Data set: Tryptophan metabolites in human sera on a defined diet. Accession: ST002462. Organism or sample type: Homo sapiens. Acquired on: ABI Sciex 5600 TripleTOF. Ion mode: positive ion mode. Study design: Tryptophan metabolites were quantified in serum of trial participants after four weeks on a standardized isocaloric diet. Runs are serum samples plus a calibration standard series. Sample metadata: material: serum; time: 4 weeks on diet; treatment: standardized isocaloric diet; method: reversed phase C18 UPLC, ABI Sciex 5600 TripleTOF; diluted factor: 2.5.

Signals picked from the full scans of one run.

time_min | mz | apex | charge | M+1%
2.26 | 167.932 | 2.4e2 | - | -
2.26 | 144.078 | 2.1e2 | - | -
2.26 | 170.134 | 7.3e1 | - | -
2.26 | 174.128 | 5.5e1 | - | -
2.26 | 146.129 | 5.1e1 | - | -
2.30 | 169.210 | 6.2e1 | - | -
2.30 | 200.975 | 5.1e1 | - | -
2.30 | 122.070 | 4.0e1 | - | -
2.30 | 177.074 | 3.1e1 | - | -
2.34 | 183.131 | 5.1e2 | - | -
2.34 | 279.165 | 1.7e2 | - | -
2.34 | 101.068 | 1.7e2 | - | -
2.34 | 211.080 | 1.3e2 | - | -
2.34 | 116.080 | 1.2e2 | - | -
2.34 | 297.288 | 1.0e2 | - | -
2.34 | 155.193 | 9.3e1 | - | -
2.34 | 132.079 | 9.0e1 | - | -
2.34 | 115.096 | 7.2e1 | - | -
2.34 | 140.083 | 6.5e1 | - | -
2.34 | 153.070 | 6.3e1 | - | -
2.34 | 226.935 | 5.2e1 | - | -
2.34 | 185.209 | 4.9e1 | - | -
2.34 | 161.109 | 3.5e1 | - | -
2.38 | 127.087 | 5.4e1 | - | -
2.42 | 167.074 | 6.0e2 | - | -
2.42 | 139.088 | 1.4e2 | - | -
2.42 | 373.143 | 8.6e1 | - | -
2.42 | 99.125 | 6.8e1 | - | -
2.42 | 395.376 | 6.3e1 | - | -
2.42 | 139.052 | 6.1e1 | - | -
2.42 | 268.132 | 5.8e1 | - | -
2.42 | 141.084 | 4.7e1 | - | -
2.46 | 279.131 | 3.9e2 | - | -
2.46 | 284.052 | 9.9e1 | - | -
2.46 | 295.128 | 9.2e1 | - | -
2.46 | 125.071 | 7.6e1 | - | -
2.46 | 116.983 | 6.0e1 | - | -
2.46 | 184.903 | 5.4e1 | - | -
2.46 | 154.982 | 4.9e1 | - | -
2.46 | 124.090 | 3.9e1 | - | -
2.49 | 153.068 | 1.5e2 | - | -
2.49 | 154.980 | 9.6e1 | - | -
2.49 | 342.136 | 8.7e1 | - | -
2.49 | 87.950 | 7.6e1 | - | -
2.49 | 130.083 | 6.4e1 | - | -
2.49 | 143.095 | 4.8e1 | - | -
2.49 | 187.127 | 4.8e1 | - | -
2.49 | 162.012 | 4.5e1 | - | -
2.53 | 281.082 | 7.4e1 | - | -
2.53 | 108.969 | 5.4e1 | - | -
2.53 | 172.150 | 4.7e1 | - | -
2.53 | 136.941 | 4.0e1 | - | -
2.57 | 219.198 | 2.5e2 | - | -
2.57 | 391.327 | 2.4e2 | - | -
2.57 | 241.278 | 2.2e2 | - | -
2.57 | 203.073 | 2.1e2 | - | -
2.57 | 236.963 | 1.9e2 | - | -
2.57 | 381.322 | 1.5e2 | - | -
2.57 | 198.098 | 1.1e2 | - | -
2.57 | 241.909 | 1.1e2 | - | -
2.57 | 224.094 | 1.0e2 | - | -
2.57 | 193.139 | 9.5e1 | - | -
2.57 | 274.045 | 9.0e1 | - | -
2.57 | 165.107 | 8.5e1 | - | -
2.57 | 371.356 | 7.8e1 | - | -
2.57 | 227.961 | 7.4e1 | - | -
2.57 | 115.060 | 7.1e1 | - | -
2.57 | 185.002 | 6.8e1 | - | -
2.57 | 213.945 | 6.7e1 | - | -
2.57 | 125.034 | 6.7e1 | - | -
2.57 | 227.162 | 6.6e1 | - | -
2.57 | 135.056 | 5.9e1 | - | -
2.57 | 131.130 | 5.7e1 | - | -
2.57 | 221.175 | 5.6e1 | - | -
2.57 | 132.975 | 5.5e1 | - | -
2.57 | 102.063 | 5.3e1 | - | -
2.57 | 97.072 | 4.9e1 | - | -
2.57 | 163.091 | 4.8e1 | - | -
2.57 | 197.923 | 4.8e1 | - | -
2.57 | 111.018 | 4.3e1 | - | -
2.57 | 81.039 | 4.1e1 | - | -
2.57 | 143.947 | 4.1e1 | - | -
2.61 | 353.357 | 5.2e2 | 1 | 19
2.61 | 217.127 | 4.6e2 | 1 | 20
2.61 | 211.129 | 4.1e2 | - | -
2.61 | 185.099 | 3.6e2 | - | -
2.61 | 205.107 | 2.4e2 | - | -
2.61 | 335.163 | 2.2e2 | - | -
2.61 | 141.001 | 1.9e2 | - | -
2.61 | 358.242 | 1.8e2 | - | -
2.61 | 384.343 | 1.6e2 | - | -
2.61 | 195.140 | 1.6e2 | - | -
2.61 | 153.141 | 1.3e2 | - | -
2.61 | 293.887 | 1.2e2 | - | -
2.61 | 271.293 | 1.2e2 | - | -
2.61 | 279.191 | 9.7e1 | - | -
2.61 | 191.954 | 9.4e1 | - | -
2.61 | 113.142 | 9.4e1 | - | -
2.61 | 110.018 | 8.8e1 | - | -
2.61 | 210.945 | 7.6e1 | - | -
2.61 | 129.983 | 7.1e1 | - | -
2.61 | 172.993 | 7.1e1 | - | -
2.61 | 151.124 | 6.3e1 | - | -
2.61 | 217.882 | 6.0e1 | - | -
2.61 | 182.981 | 6.0e1 | - | -
2.61 | 100.940 | 5.6e1 | - | -
2.61 | 125.118 | 4.4e1 | - | -
2.61 | 70.070 | 3.4e1 | - | -
2.65 | 195.932 | 5.5e2 | - | -
2.65 | 262.066 | 5.2e2 | - | -
2.65 | 371.143 | 4.8e2 | 1 | 17
2.65 | 225.281 | 4.3e2 | - | -
2.65 | 199.127 | 4.2e2 | - | -
2.65 | 141.972 | 3.6e2 | - | -
2.65 | 190.952 | 3.4e2 | - | -
2.65 | 243.109 | 3.3e2 | - | -
2.65 | 114.980 | 3.2e2 | - | -
2.65 | 208.965 | 3.1e2 | - | -
2.65 | 167.087 | 3.0e2 | - | -
2.65 | 220.135 | 3.0e2 | - | -
2.65 | 159.977 | 2.8e2 | - | -
2.65 | 313.178 | 2.7e2 | - | -
2.65 | 175.993 | 2.5e2 | - | -
2.65 | 99.977 | 2.5e2 | - | -
2.65 | 123.065 | 2.5e2 | - | -
2.65 | 128.982 | 2.4e2 | - | -
2.65 | 351.343 | 2.4e2 | - | -
2.65 | 129.066 | 2.2e2 | - | -
2.65 | 126.978 | 2.2e2 | - | -
2.65 | 157.981 | 2.1e2 | - | -
2.65 | 142.979 | 1.7e2 | - | -
2.65 | 145.967 | 1.6e2 | - | -
2.65 | 101.972 | 1.5e2 | - | -
2.65 | 84.050 | 1.5e2 | - | -
2.65 | 209.113 | 1.4e2 | - | -
2.65 | 216.055 | 1.4e2 | - | -
2.65 | 130.098 | 1.4e2 | - | -
2.65 | 171.015 | 1.4e2 | - | -
2.65 | 104.079 | 1.3e2 | - | -
2.65 | 262.886 | 1.2e2 | - | -
2.65 | 367.338 | 1.2e2 | - | -
2.65 | 234.007 | 1.2e2 | - | -
2.65 | 224.089 | 1.2e2 | - | -
2.65 | 90.953 | 1.2e2 | - | -
2.65 | 172.997 | 1.2e2 | - | -
2.65 | 196.930 | 1.1e2 | - | -
2.65 | 139.016 | 1.1e2 | - | -
2.65 | 95.057 | 1.0e2 | - | -
2.65 | 148.052 | 9.8e1 | - | -
2.65 | 227.223 | 9.7e1 | - | -
2.65 | 180.083 | 9.7e1 | - | -
2.65 | 225.981 | 9.6e1 | - | -
2.65 | 108.090 | 9.6e1 | - | -
2.65 | 182.099 | 9.2e1 | - | -
2.65 | 270.307 | 9.2e1 | - | -
2.65 | 125.997 | 9.0e1 | - | -
2.65 | 101.948 | 8.9e1 | - | -
2.65 | 243.911 | 8.8e1 | - | -
2.65 | 180.124 | 8.6e1 | - | -
2.65 | 115.949 | 7.8e1 | - | -
2.65 | 85.946 | 7.5e1 | - | -
2.65 | 218.951 | 7.1e1 | - | -
2.65 | 123.092 | 7.1e1 | - | -
2.65 | 144.971 | 6.8e1 | - | -
2.65 | 191.122 | 6.6e1 | - | -
2.65 | 107.094 | 6.2e1 | - | -
2.65 | 158.169 | 6.1e1 | - | -
2.65 | 150.090 | 5.4e1 | - | -
2.65 | 133.041 | 4.6e1 | - | -
2.69 | 73.950 | 1.1e2 | - | -
2.69 | 80.028 | 3.6e1 | - | -
2.69 | 60.083 | 3.6e1 | - | -
2.72 | 391.332 | 2.6e2 | - | -
2.72 | 169.115 | 2.6e2 | - | -
2.72 | 201.095 | 1.4e2 | - | -
2.72 | 148.108 | 8.0e1 | - | -
2.76 | 202.129 | 5.7e1 | - | -
2.76 | 137.143 | 4.7e1 | - | -
2.76 | 141.105 | 4.4e1 | - | -
2.80 | 143.048 | 5.4e2 | - | -
2.80 | 136.074 | 5.2e2 | - | -
2.80 | 341.131 | 3.7e2 | - | -
2.80 | 130.062 | 3.6e2 | - | -
2.80 | 140.106 | 3.4e2 | - | -
2.80 | 229.089 | 3.0e2 | - | -
2.80 | 122.105 | 2.9e2 | - | -
2.80 | 218.106 | 2.7e2 | - | -
2.80 | 128.077 | 2.3e2 | - | -
2.80 | 165.074 | 2.1e2 | - | -
2.80 | 369.392 | 2.1e2 | - | -
2.80 | 201.977 | 1.9e2 | - | -
2.80 | 218.009 | 1.8e2 | - | -
2.80 | 151.093 | 1.8e2 | - | -
2.80 | 179.125 | 1.8e2 | - | -
2.80 | 161.027 | 1.5e2 | - | -
2.80 | 93.077 | 1.4e2 | - | -
2.80 | 85.034 | 1.2e2 | - | -
2.80 | 83.054 | 1.1e2 | - | -
2.80 | 72.084 | 1.1e2 | - | -
2.80 | 79.060 | 1.0e2 | - | -
2.80 | 153.104 | 1.0e2 | - | -
2.80 | 113.043 | 9.4e1 | - | -
2.80 | 155.122 | 9.3e1 | - | -
2.80 | 81.023 | 9.0e1 | - | -
2.80 | 160.979 | 8.5e1 | - | -
2.80 | 159.127 | 8.4e1 | - | -
2.80 | 152.085 | 8.2e1 | - | -
2.80 | 111.090 | 7.0e1 | - | -
2.80 | 82.019 | 4.5e1 | - | -
2.84 | 100.120 | 2.8e2 | - | -
2.84 | 200.094 | 2.5e2 | - | -
2.84 | 75.950 | 3.3e1 | - | -
2.88 | 183.129 | 1.2e2 | - | -
2.88 | 268.135 | 8.9e1 | - | -
2.88 | 161.111 | 8.5e1 | - | -
2.92 | 213.120 | 1.6e2 | - | -
2.92 | 174.130 | 5.2e1 | - | -
2.95 | 149.105 | 2.2e2 | - | -
2.95 | 190.127 | 7.9e1 | - | -
2.95 | 155.194 | 7.2e1 | - | -
2.99 | 143.085 | 4.8e2 | - | -
2.99 | 91.061 | 4.0e2 | - | -
2.99 | 171.079 | 2.9e2 | - | -
2.99 | 186.132 | 8.9e1 | - | -
2.99 | 383.337 | 5.6e1 | - | -
2.99 | 358.247 | 3.9e1 | - | -
3.07 | 195.143 | 3.7e2 | - | -
3.07 | 149.074 | 2.6e2 | - | -
3.07 | 181.065 | 2.3e2 | - | -
3.07 | 327.115 | 2.1e2 | - | -
3.07 | 147.127 | 1.7e2 | - | -
3.07 | 371.139 | 1.7e2 | - | -
3.07 | 218.125 | 1.6e2 | - | -
3.07 | 202.973 | 1.3e2 | - | -
3.07 | 297.291 | 1.3e2 | - | -
3.07 | 127.160 | 1.2e2 | - | -
3.07 | 154.982 | 1.1e2 | - | -
3.07 | 141.179 | 8.2e1 | - | -
3.07 | 140.001 | 7.1e1 | - | -
3.07 | 192.049 | 6.8e1 | - | -
3.07 | 85.107 | 5.3e1 | - | -
3.07 | 151.089 | 4.5e1 | - | -
3.07 | 146.945 | 4.5e1 | - | -
3.11 | 97.961 | 4.0e1 | - | -
3.15 | 142.100 | 2.4e2 | - | -
3.15 | 166.102 | 2.2e2 | - | -
3.15 | 125.071 | 1.9e2 | - | -
3.15 | 313.178 | 1.3e2 | - | -
3.15 | 351.343 | 1.1e2 | - | -
3.15 | 169.114 | 8.4e1 | - | -
3.15 | 258.125 | 8.1e1 | - | -
3.18 | 225.097 | 5.4e2 | - | -
3.18 | 167.086 | 2.8e2 | - | -
3.18 | 121.075 | 1.9e2 | - | -
3.18 | 274.042 | 1.6e2 | - | -
3.18 | 72.086 | 1.1e2 | - | -
3.18 | 74.065 | 7.5e1 | - | -
3.18 | 158.169 | 6.2e1 | - | -
3.18 | 211.166 | 4.9e1 | - | -
3.22 | 143.973 | 4.2e2 | - | -
3.22 | 197.148 | 3.8e2 | - | -
3.22 | 111.053 | 3.2e2 | - | -
3.22 | 173.097 | 3.0e2 | - | -
3.22 | 121.039 | 3.0e2 | - | -
3.22 | 236.965 | 2.8e2 | - | -
3.22 | 156.088 | 2.6e2 | - | -
3.22 | 126.977 | 2.5e2 | - | -
3.22 | 223.086 | 2.5e2 | - | -
3.22 | 212.996 | 2.2e2 | - | -
3.22 | 144.115 | 1.9e2 | - | -
3.22 | 128.981 | 1.8e2 | - | -
3.22 | 140.084 | 1.3e2 | - | -
3.22 | 135.092 | 1.3e2 | - | -
3.22 | 172.009 | 1.2e2 | - | -
3.22 | 81.076 | 1.2e2 | - | -
3.22 | 167.051 | 1.0e2 | - | -
3.22 | 111.126 | 1.0e2 | - | -
3.22 | 184.116 | 8.7e1 | - | -
3.22 | 133.041 | 8.4e1 | - | -
3.22 | 157.003 | 7.6e1 | - | -
3.22 | 134.083 | 7.5e1 | - | -
3.22 | 124.052 | 5.8e1 | - | -
3.22 | 151.127 | 4.9e1 | - | -
3.26 | 171.097 | 1.1e2 | - | -
3.26 | 135.056 | 6.7e1 | - | -
3.26 | 135.130 | 4.8e1 | - | -
3.26 | 102.961 | 3.3e1 | - | -
3.30 | 234.971 | 1.6e2 | - | -
3.30 | 97.072 | 1.3e2 | - | -
3.30 | 192.122 | 1.2e2 | - | -
3.30 | 123.091 | 1.1e2 | - | -
3.30 | 171.014 | 1.0e2 | - | -
3.30 | 221.138 | 9.6e1 | - | -
3.30 | 158.097 | 9.4e1 | - | -
3.30 | 249.213 | 8.5e1 | - | -
3.30 | 369.391 | 6.2e1 | - | -
3.30 | 87.051 | 6.0e1 | - | -
3.30 | 186.169 | 5.9e1 | - | -
3.30 | 207.194 | 4.6e1 | - | -
3.34 | 139.088 | 3.4e2 | - | -
3.34 | 157.099 | 2.0e2 | - | -
3.34 | 141.000 | 1.5e2 | - | -
3.34 | 98.068 | 8.1e1 | - | -
3.34 | 144.079 | 7.7e1 | - | -
3.34 | 179.124 | 5.8e1 | - | -
3.34 | 130.020 | 4.5e1 | - | -
3.34 | 83.092 | 2.9e1 | - | -
3.38 | 465.496 | 3.3e2 | - | -
3.38 | 161.986 | 2.7e2 | - | -
3.38 | 203.112 | 2.6e2 | - | -
3.38 | 141.082 | 2.5e2 | - | -
3.38 | 163.091 | 2.4e2 | - | -
3.38 | 270.922 | 2.3e2 | - | -
3.38 | 188.111 | 2.1e2 | - | -
3.38 | 101.067 | 2.0e2 | - | -
3.38 | 98.992 | 1.9e2 | - | -
3.38 | 268.993 | 1.8e2 | - | -
3.38 | 235.195 | 1.6e2 | - | -
3.38 | 169.103 | 1.4e2 | - | -
3.38 | 279.125 | 1.4e2 | - | -
3.38 | 227.963 | 1.3e2 | - | -
3.38 | 383.341 | 1.3e2 | - | -
3.38 | 199.189 | 1.1e2 | - | -
3.38 | 239.262 | 1.1e2 | - | -
3.38 | 157.112 | 1.0e2 | - | -
3.38 | 83.055 | 9.2e1 | - | -
3.38 | 193.143 | 8.5e1 | - | -
3.38 | 171.164 | 7.5e1 | - | -
3.38 | 191.126 | 7.2e1 | - | -
3.38 | 155.122 | 7.2e1 | - | -
3.38 | 189.027 | 6.9e1 | - | -
3.38 | 115.063 | 6.2e1 | - | -
3.38 | 230.129 | 5.5e1 | - | -
3.38 | 88.082 | 5.4e1 | - | -
3.38 | 186.004 | 5.4e1 | - | -
3.38 | 123.127 | 4.8e1 | - | -
3.38 | 164.936 | 4.6e1 | - | -
3.38 | 112.049 | 3.9e1 | - | -
3.41 | 177.966 | 3.5e2 | - | -
3.41 | 158.132 | 3.0e2 | - | -
3.41 | 136.934 | 2.6e2 | - | -
3.41 | 193.939 | 1.8e2 | - | -
3.41 | 115.085 | 1.7e2 | - | -
3.41 | 155.096 | 1.2e2 | - | -
3.41 | 170.097 | 1.1e2 | - | -
3.41 | 113.043 | 7.5e1 | - | -
3.41 | 114.065 | 5.7e1 | - | -
3.41 | 180.121 | 5.1e1 | - | -
3.41 | 102.063 | 4.9e1 | - | -
3.41 | 137.144 | 4.8e1 | - | -
3.45 | 112.085 | 3.3e2 | - | -
3.45 | 156.116 | 3.2e2 | - | -
3.45 | 341.131 | 2.7e2 | - | -
3.45 | 234.116 | 2.3e2 | - | -
3.45 | 275.919 | 1.9e2 | - | -
3.45 | 288.931 | 1.5e2 | - | -
3.45 | 253.207 | 1.1e2 | - | -
3.45 | 262.885 | 9.5e1 | - | -
3.45 | 227.161 | 9.3e1 | - | -
3.45 | 230.126 | 7.9e1 | - | -
3.45 | 200.093 | 6.9e1 | - | -
3.45 | 105.079 | 5.0e1 | - | -
3.49 | 257.273 | 4.1e1 | - | -
3.49 | 56.014 | 3.7e1 | - | -
3.53 | 168.118 | 6.4e1 | - | -
3.53 | 218.950 | 4.8e1 | - | -
3.53 | 148.109 | 4.7e1 | - | -
3.57 | 203.074 | 2.3e2 | - | -
3.57 | 168.082 | 8.2e1 | - | -
3.57 | 191.953 | 6.8e1 | - | -
3.57 | 288.936 | 6.6e1 | - | -
3.61 | 208.965 | 3.4e2 | - | -
3.61 | 121.039 | 3.2e2 | - | -
3.61 | 205.106 | 3.2e2 | - | -
3.61 | 236.965 | 2.9e2 | - | -
3.61 | 130.062 | 2.8e2 | - | -
3.61 | 126.981 | 2.2e2 | - | -
3.61 | 130.098 | 2.1e2 | - | -
3.61 | 146.072 | 1.9e2 | - | -
3.61 | 197.936 | 1.8e2 | - | -
3.61 | 224.092 | 1.8e2 | - | -
3.61 | 327.114 | 1.7e2 | - | -
3.61 | 234.008 | 1.7e2 | - | -
3.61 | 271.293 | 1.6e2 | - | -
3.61 | 384.345 | 1.2e2 | - | -
3.61 | 197.108 | 1.1e2 | - | -
3.61 | 160.979 | 1.0e2 | - | -
3.61 | 371.141 | 1.0e2 | - | -
3.61 | 178.140 | 9.8e1 | - | -
3.61 | 172.113 | 9.7e1 | - | -
3.61 | 143.094 | 8.8e1 | - | -
3.61 | 258.915 | 8.8e1 | - | -
3.61 | 138.068 | 8.7e1 | - | -
3.61 | 150.140 | 8.5e1 | - | -
3.61 | 279.190 | 8.2e1 | - | -
3.61 | 191.958 | 7.9e1 | - | -
3.61 | 135.128 | 6.7e1 | - | -
3.61 | 163.956 | 6.3e1 | - | -
3.61 | 148.949 | 6.0e1 | - | -
3.61 | 148.052 | 6.0e1 | - | -
